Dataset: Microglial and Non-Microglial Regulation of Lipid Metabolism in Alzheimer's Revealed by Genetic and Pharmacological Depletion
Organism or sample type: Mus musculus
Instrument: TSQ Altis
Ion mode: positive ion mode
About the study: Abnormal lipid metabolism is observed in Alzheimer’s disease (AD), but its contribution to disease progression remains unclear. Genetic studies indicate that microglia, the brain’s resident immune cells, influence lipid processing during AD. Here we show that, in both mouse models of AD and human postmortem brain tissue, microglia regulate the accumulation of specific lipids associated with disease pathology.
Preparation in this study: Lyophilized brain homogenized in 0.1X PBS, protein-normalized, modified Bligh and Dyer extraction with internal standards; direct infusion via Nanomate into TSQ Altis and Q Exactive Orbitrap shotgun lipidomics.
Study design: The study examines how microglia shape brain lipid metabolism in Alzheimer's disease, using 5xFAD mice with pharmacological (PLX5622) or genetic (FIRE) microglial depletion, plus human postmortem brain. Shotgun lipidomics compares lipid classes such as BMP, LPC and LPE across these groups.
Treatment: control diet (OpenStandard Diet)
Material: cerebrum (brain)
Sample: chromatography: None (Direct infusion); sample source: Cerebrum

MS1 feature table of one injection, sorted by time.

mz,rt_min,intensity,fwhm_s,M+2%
994.7,6.76,3.0e5,144,-
858.3,6.77,4.4e5,9,-
979.6,6.77,3.1e5,162,-
728.4,6.77,3.0e5,48,-
936.3,6.79,3.7e5,139,-
712.0,6.79,3.5e5,139,-
876.8,6.79,3.4e5,5,-
912.2,6.79,3.1e5,18,-
969.4,6.80,3.4e5,191,-
865.8,6.80,3.3e5,17,-
718.5,6.80,3.1e5,170,-
687.9,6.80,3.0e5,16,-
903.6,6.81,3.4e5,182,-
601.7,6.81,3.3e5,11,-
669.4,6.84,4.4e5,8,-
878.6,6.84,4.2e5,215,-
914.8,6.85,4.6e5,207,-
624.2,6.85,3.7e5,6,-
645.3,6.85,3.6e5,10,-
729.2,6.85,3.1e5,9,-
602.5,6.85,2.9e5,20,-
945.8,6.87,3.9e5,42,-
827.0,6.87,3.8e5,131,-
828.6,6.88,7.4e5,496,-
970.1,6.88,3.6e5,53,-
956.7,6.88,3.1e5,142,-
922.8,6.88,3.0e5,18,-
898.2,6.89,3.5e5,4,-
875.7,6.89,3.4e5,18,-
940.8,6.89,3.4e5,157,-
881.6,6.89,3.2e5,173,-
917.7,6.89,3.1e5,185,-
868.2,6.91,3.9e5,133,-
902.6,6.91,3.8e5,364,-
879.8,6.91,3.3e5,4,-
926.7,6.91,3.2e5,22,-
906.0,6.91,2.9e5,23,-
645.6,6.92,3.9e5,137,-
970.8,6.92,3.2e5,19,-
908.6,6.92,3.1e5,339,-
829.8,6.93,4.8e5,7,-
934.5,6.93,3.5e5,139,-
911.7,6.93,3.4e5,134,-
932.2,6.93,3.2e5,7,-
952.7,6.93,3.1e5,140,-
951.6,6.93,3.1e5,333,-
924.7,6.93,3.0e5,157,-
868.8,6.95,4.6e5,6,-
884.6,6.95,4.1e5,363,-
691.1,6.95,3.6e5,130,-
928.6,6.95,3.4e5,171,-
866.2,6.95,3.1e5,4,-
897.5,6.96,5.2e5,323,-
958.7,6.96,3.6e5,167,-
657.4,6.96,3.0e5,184,-
824.2,6.97,5.6e5,6,-
894.6,6.97,3.6e5,162,-
948.6,6.97,3.5e5,149,-
943.5,6.97,3.5e5,143,-
901.6,6.97,3.4e5,175,-
853.6,6.99,4.4e5,160,-
717.5,6.99,3.8e5,198,-
867.4,6.99,3.3e5,128,-
666.7,6.99,2.9e5,163,-
687.3,7.00,3.5e5,153,-
910.6,7.00,3.1e5,181,-
667.5,9.02,3.5e5,158,-
932.6,9.02,3.4e5,148,-
719.4,9.02,3.2e5,129,-
655.5,9.02,3.0e5,189,-
892.7,9.04,3.6e5,176,-
897.2,9.04,3.6e5,149,-
629.3,9.07,4.1e5,152,-
719.5,9.07,3.7e5,163,-
751.9,9.09,3.6e5,9,-
593.0,9.09,3.6e5,14,-
971.3,9.09,3.4e5,152,-
597.3,9.09,3.4e5,47,-
369.2,9.11,5.3e5,60,-
579.3,9.11,4.6e5,60,-
409.2,9.11,3.9e5,60,-
888.2,9.11,3.5e5,18,-
967.4,9.11,3.1e5,139,-
988.6,9.11,3.1e5,213,-
631.2,9.15,4.6e5,9,-
661.2,9.15,3.4e5,12,-
870.7,9.20,3.9e5,140,-
587.4,9.20,3.4e5,17,-
873.6,9.20,3.3e5,339,-
905.6,9.20,3.3e5,365,-
930.2,9.20,3.0e5,155,-
661.5,9.22,3.6e5,152,-
970.3,9.22,3.6e5,184,-
889.6,9.22,3.4e5,180,-
635.4,9.24,3.3e5,189,-
407.2,9.24,3.2e5,60,-
360.2,9.24,3.2e5,60,-
423.2,9.24,3.2e5,60,-
944.0,9.24,3.0e5,16,-
368.2,9.24,3.0e5,60,-
373.1,9.26,4.8e5,60,-
353.2,9.26,4.8e5,60,-
437.2,9.26,4.0e5,60,-
629.3,9.26,3.8e5,10,-
569.4,9.26,3.1e5,46,-
914.0,9.28,5.7e5,20,-
704.6,9.28,4.0e5,14,-
720.4,9.28,3.1e5,169,-
387.1,9.28,3.0e5,60,-
566.5,9.31,5.0e5,49,-
376.2,9.31,3.0e5,60,-
477.2,9.33,4.4e5,60,-
827.8,9.33,3.9e5,23,-
878.2,9.33,3.3e5,22,-
989.3,9.33,3.2e5,9,-
383.1,9.33,3.1e5,60,-
453.2,9.35,5.0e5,60,-
375.1,9.35,4.6e5,60,-
450.2,9.35,3.1e5,23,-
621.1,9.35,3.0e5,9,-
466.3,9.37,3.4e5,60,-
865.1,9.37,3.1e5,9,-
379.2,9.39,5.7e5,60,-
567.2,9.39,4.9e5,29,-
746.7,9.41,1.2e6,29,-
824.3,9.41,6.4e5,13,-
645.5,9.41,4.7e5,183,-
573.4,9.41,4.0e5,186,-
872.8,9.41,3.2e5,12,-
617.0,9.41,3.1e5,5,-
689.2,9.44,3.4e5,190,-
627.5,9.44,3.1e5,33,-
641.4,9.44,3.1e5,179,-
901.5,9.44,3.1e5,12,-
720.8,9.44,3.0e5,154,-
546.4,9.44,3.0e5,53,-
651.5,9.46,4.7e5,317,-
677.3,9.46,3.5e5,188,-
479.3,9.48,5.1e5,60,-
687.2,9.48,3.5e5,26,-
684.5,9.48,3.4e5,216,-
937.6,9.48,3.1e5,13,-
751.0,9.50,4.8e5,21,-
488.3,9.50,3.0e5,60,-
519.3,9.52,4.1e5,195,-
942.8,9.52,3.6e5,33,-
887.5,9.52,3.4e5,46,-
455.2,9.52,3.1e5,60,-
591.4,9.52,3.0e5,172,-
851.9,9.54,3.8e5,13,-
467.2,9.54,3.8e5,60,-
943.7,9.54,3.6e5,167,-
894.5,9.54,3.4e5,182,-
471.2,9.54,3.3e5,60,-
363.2,9.57,3.8e6,60,-
710.2,9.57,8.0e5,46,-
629.5,9.57,3.8e5,325,-
381.1,9.57,3.5e5,60,-
419.2,9.57,3.3e5,60,-
893.6,9.57,3.2e5,34,-
389.1,9.57,3.0e5,59,-
963.5,9.57,3.0e5,21,-
465.2,9.59,7.4e5,60,-
461.2,9.59,6.3e5,60,-
595.5,9.59,6.0e5,164,-
491.3,9.59,4.5e5,60,-
896.4,9.59,4.2e5,164,-
637.5,9.59,4.1e5,308,-
457.2,9.59,3.6e5,60,-
890.6,9.59,3.5e5,173,-
395.1,9.59,3.4e5,60,-
920.6,9.59,3.3e5,165,-
880.3,9.59,3.2e5,16,-
450.2,9.59,3.2e5,31,-
719.0,9.59,3.1e5,305,-
611.5,9.59,3.0e5,10,-
710.6,9.61,9.7e5,29,-
748.8,9.61,5.9e5,8,-
359.1,9.61,4.5e5,60,-
886.6,9.61,3.7e5,197,-
587.3,9.61,3.6e5,174,-
575.1,9.61,3.5e5,20,-
909.6,9.61,3.2e5,29,-
931.4,9.61,3.0e5,161,-
968.8,9.61,3.0e5,30,-
870.6,9.63,4.7e5,170,-
826.2,9.63,4.7e5,12,-
567.3,9.63,4.5e5,177,-
391.2,9.63,4.5e5,60,-
469.1,9.63,3.0e5,60,-
451.1,9.65,5.0e5,60,-
445.2,9.65,3.5e5,60,-
604.5,9.65,3.4e5,18,-
713.5,9.65,3.3e5,194,-
925.8,9.65,3.0e5,169,-
947.7,9.65,3.0e5,18,-
397.2,9.67,6.8e5,60,-
361.2,9.67,4.1e5,60,-
615.4,9.67,3.9e5,204,-
619.1,9.67,3.2e5,8,-
365.1,9.70,2.5e6,60,-
653.7,9.70,6.4e5,12,-
355.2,9.70,5.0e5,60,-
881.6,9.70,3.2e5,163,-
668.4,9.72,3.1e5,188,-
714.5,9.72,3.0e5,274,-
674.7,9.74,6.4e5,10,-
827.6,9.74,5.4e5,352,-
906.7,9.74,3.8e5,179,-
435.2,9.74,3.0e5,60,-
377.2,9.76,2.1e6,60,-
711.9,9.76,4.2e5,137,-
593.3,9.76,4.1e5,55,-
721.5,9.76,4.0e5,158,-
441.2,9.76,3.9e5,60,-
715.6,9.76,3.5e5,166,-
882.2,9.76,3.4e5,17,-
948.6,9.76,3.3e5,182,-
413.2,9.76,3.3e5,60,-
431.2,9.76,3.3e5,60,-
649.4,9.76,3.1e5,26,-
939.6,9.76,3.0e5,335,-
364.3,9.78,1.1e6,60,-
447.2,9.78,4.4e5,60,-
367.1,9.78,3.8e5,60,-
716.6,9.78,3.5e5,307,-
617.3,9.78,3.4e5,365,-
551.6,9.78,3.3e5,13,-
485.2,9.78,3.2e5,59,-
703.5,9.78,3.1e5,323,-
350.2,9.80,5.1e6,60,-
421.2,9.80,1.5e6,60,-
393.2,9.80,8.2e5,60,-
366.2,9.80,6.3e5,60,-
899.6,9.80,5.3e5,174,-
825.8,9.80,3.8e5,139,-
362.2,9.80,3.7e5,60,-
411.1,9.80,3.7e5,60,-
719.6,9.80,3.4e5,163,-
971.6,9.80,3.1e5,170,-
749.3,9.83,9.4e5,386,-
750.3,9.83,8.3e5,321,-
487.3,9.83,4.7e5,60,-
463.2,9.83,4.5e5,60,-
601.6,9.83,3.8e5,9,-
944.7,9.83,3.3e5,201,-
489.3,9.83,3.3e5,60,-
706.6,9.83,3.1e5,325,-
924.6,9.83,2.9e5,152,-
882.7,9.85,4.1e5,155,-
940.5,9.85,3.4e5,27,-
778.3,9.87,6.9e5,12,-
746.8,9.91,7.0e5,9,-
603.4,9.91,4.5e5,172,-
596.3,9.91,3.7e5,57,-
651.1,9.91,3.6e5,138,-
727.3,9.91,3.2e5,13,-
430.3,9.93,3.4e5,60,-
911.7,9.93,3.4e5,182,-
597.0,9.93,3.0e5,10,-
378.2,9.96,4.8e5,60,-
574.4,9.96,4.0e5,220,-
417.2,9.96,3.7e5,60,-
403.2,9.96,3.7e5,60,-
704.1,9.96,3.4e5,129,-
635.2,9.96,3.1e5,157,-
823.3,9.98,5.5e5,125,-
729.5,9.98,4.1e5,353,-
867.6,9.98,3.6e5,227,-
481.2,9.98,3.6e5,60,-
593.3,10.00,4.8e5,153,-
439.2,10.00,3.5e5,60,-
860.9,10.02,4.7e5,126,-
726.6,10.02,4.5e5,363,-
531.3,10.02,3.6e5,191,-
596.4,10.02,3.5e5,177,-
575.0,10.02,3.3e5,128,-
563.4,10.02,3.2e5,215,-
973.6,10.02,3.0e5,169,-
689.1,12.03,3.6e5,135,-
654.7,12.06,3.6e5,133,-
687.2,12.06,3.2e5,153,-
751.6,12.08,6.4e5,353,-
942.5,12.08,3.1e5,154,-
705.5,12.09,3.7e5,329,-
661.1,12.09,3.2e5,142,-
858.1,12.09,3.0e5,132,-
713.4,12.11,3.5e5,147,-
890.5,12.13,3.5e5,13,-
721.2,12.14,4.1e5,135,-
677.2,12.16,3.5e5,172,-
662.1,12.16,3.4e5,7,-
778.1,12.18,8.5e5,12,-
878.2,12.18,3.0e5,12,-
888.1,12.19,3.8e5,9,-
661.6,12.21,3.8e5,164,-
728.5,12.21,3.4e5,215,-
868.1,12.21,3.3e5,14,-
748.9,12.23,8.2e5,142,-
824.2,12.23,4.7e5,9,-
898.3,12.24,4.0e5,17,-
960.7,12.24,3.1e5,42,-
908.3,12.24,2.9e5,157,-
629.2,12.26,3.8e5,24,-
691.0,12.26,3.5e5,8,-
641.5,12.26,3.0e5,163,-
879.2,12.28,3.7e5,12,-
929.1,12.28,3.2e5,7,-
902.7,12.28,3.1e5,21,-
882.8,12.29,3.7e5,16,-
972.8,12.29,3.2e5,12,-
600.9,12.29,3.1e5,15,-
645.1,12.29,3.0e5,156,-
661.3,12.31,3.5e5,13,-
877.0,12.31,3.2e5,21,-
657.4,12.31,3.2e5,188,-
889.1,12.31,3.0e5,12,-
637.1,12.33,3.4e5,156,-
575.0,12.33,3.3e5,8,-
947.6,12.33,3.2e5,150,-
603.1,12.34,3.6e5,13,-
594.9,12.36,3.7e5,7,-
904.5,12.36,3.3e5,51,-
651.6,12.38,4.3e5,12,-
887.7,12.38,3.4e5,158,-
663.5,12.38,3.1e5,170,-
968.3,12.38,3.0e5,40,-
865.3,12.38,3.0e5,16,-
958.6,12.38,3.0e5,30,-
822.4,12.39,8.1e5,39,-
882.2,12.39,3.0e5,11,-
992.5,12.43,3.1e5,25,-
604.4,12.43,3.0e5,150,-
948.0,12.44,3.1e5,6,-
969.2,12.44,3.1e5,161,-
926.3,12.44,3.0e5,167,-
858.1,12.44,3.0e5,17,-
713.5,12.46,3.4e5,36,-
884.1,12.46,3.4e5,10,-
932.2,12.46,3.3e5,11,-
896.5,12.46,3.0e5,7,-
632.9,12.48,3.5e5,8,-
948.5,12.48,3.2e5,32,-
635.0,12.48,2.9e5,29,-
704.2,12.49,4.4e5,9,-
896.8,12.49,4.3e5,29,-
728.3,12.49,3.6e5,17,-
651.4,12.51,4.1e5,31,-
731.9,12.51,4.1e5,8,-
919.5,12.51,3.2e5,186,-
615.0,12.51,3.2e5,21,-
688.7,12.51,3.0e5,10,-
749.0,12.53,8.7e5,7,-
887.8,12.53,3.3e5,19,-
719.5,12.54,3.6e5,10,-
922.7,12.54,3.3e5,6,-
601.3,12.56,5.6e5,344,-
859.6,12.56,3.7e5,31,-
898.3,12.56,3.6e5,8,-
637.0,12.56,3.1e5,5,-
730.2,12.58,5.5e5,16,-
870.6,12.58,4.6e5,36,-
970.3,12.58,3.4e5,25,-
911.7,12.59,3.2e5,39,-
629.6,12.61,4.1e5,22,-
990.8,12.61,3.4e5,40,-
883.2,12.61,3.3e5,8,-
746.8,12.63,1.1e6,14,-
971.7,12.63,3.8e5,35,-
667.5,12.63,3.4e5,21,-
646.9,12.63,3.0e5,25,-
915.7,12.64,3.8e5,362,-
859.2,12.64,3.7e5,10,-
560.0,12.64,3.1e5,9,-
907.9,12.64,3.0e5,15,-
931.7,12.64,2.9e5,30,-
878.5,12.66,3.9e5,182,-
867.3,12.66,3.0e5,24,-
625.0,12.68,5.1e5,16,-
857.9,12.69,3.1e5,9,-
903.9,12.69,3.0e5,36,-
921.6,12.71,3.6e5,23,-
971.2,12.71,3.1e5,38,-
615.3,12.71,3.0e5,9,-
914.0,12.73,5.6e5,18,-
599.5,12.73,3.3e5,9,-
875.9,12.73,3.1e5,33,-
810.4,12.74,8.1e5,10,-
687.4,12.74,4.0e5,9,-
920.7,12.74,3.7e5,32,-
827.3,12.74,3.5e5,8,-
744.8,12.74,3.5e5,12,-
982.6,12.74,3.0e5,14,-
925.6,12.76,3.1e5,40,-
878.1,12.76,2.9e5,8,-
907.6,12.78,3.2e5,173,-
639.5,12.78,3.2e5,12,-
872.1,12.78,2.9e5,10,-
895.2,12.81,3.9e5,9,-
575.1,12.81,3.7e5,18,-
